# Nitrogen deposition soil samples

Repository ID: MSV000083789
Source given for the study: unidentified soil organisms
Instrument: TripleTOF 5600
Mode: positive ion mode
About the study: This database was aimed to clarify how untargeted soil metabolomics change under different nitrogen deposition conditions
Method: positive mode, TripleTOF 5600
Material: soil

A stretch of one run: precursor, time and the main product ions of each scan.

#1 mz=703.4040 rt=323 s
213.155 <95> 293.107 <125> 312.226 <93> 390.216 <96> 423.266 <117> 463.267 <70> 526.168 <74> 667.596 <105> 685.393 <216> 703.397 <999>

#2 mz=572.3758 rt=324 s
72.083 <229> 86.095 <235> 86.103 <94> 105.072 <313> 185.123 <138> 197.127 <190> 410.156 <275> 438.242 <284> 498.812 <151> 555.342 <999>

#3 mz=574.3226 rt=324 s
72.085 <21> 86.100 <46> 105.069 <26> 253.217 <80> 566.356 <119> 574.320 <999>

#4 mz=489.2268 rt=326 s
69.035 <22> 83.050 <26> 103.055 <32> 105.070 <999> 111.044 <29> 119.049 <140> 121.064 <36> 249.114 <124> 369.170 <34> 489.227 <114>

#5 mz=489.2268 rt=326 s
83.050 <30> 105.071 <999> 111.044 <32> 119.049 <130> 121.065 <36> 247.102 <28> 249.111 <140> 369.168 <46> 383.146 <24> 489.234 <64>

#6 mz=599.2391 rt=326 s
105.070 <552> 166.037 <345> 185.013 <151> 226.066 <449> 275.053 <142> 286.097 <999> 346.124 <932> 406.155 <838> 406.652 <320> 425.126 <279>

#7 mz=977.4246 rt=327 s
105.071 <57> 278.106 <56> 387.176 <40> 398.167 <54> 409.162 <999> 489.227 <187> 591.243 <111> 591.733 <74> 693.267 <36> 784.326 <38>

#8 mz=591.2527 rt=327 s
105.069 <441> 136.038 <155> 158.050 <999> 218.078 <873> 229.054 <262> 278.108 <622> 338.132 <392> 361.106 <127> 398.160 <372> 409.155 <242>

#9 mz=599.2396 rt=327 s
105.071 <326> 166.039 <290> 185.013 <93> 226.067 <394> 286.096 <736> 346.125 <708> 406.152 <999> 406.654 <222> 425.130 <250> 497.149 <94>

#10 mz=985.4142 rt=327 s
105.071 <38> 226.067 <84> 286.092 <279> 346.124 <376> 406.152 <999> 406.657 <272> 409.164 <38> 599.237 <769> 599.749 <257> 967.565 <58>

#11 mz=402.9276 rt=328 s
91.057 <232> 105.067 <402> 107.052 <271> 111.042 <118> 119.048 <999> 121.063 <165> 135.077 <130> 171.124 <196> 171.144 <196> 247.133 <470>

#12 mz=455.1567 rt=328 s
80.049 <130> 105.069 <71> 129.002 <109> 139.023 <63> 215.039 <469> 302.182 <73> 335.095 <512> 376.259 <999> 437.299 <83> 455.154 <399>
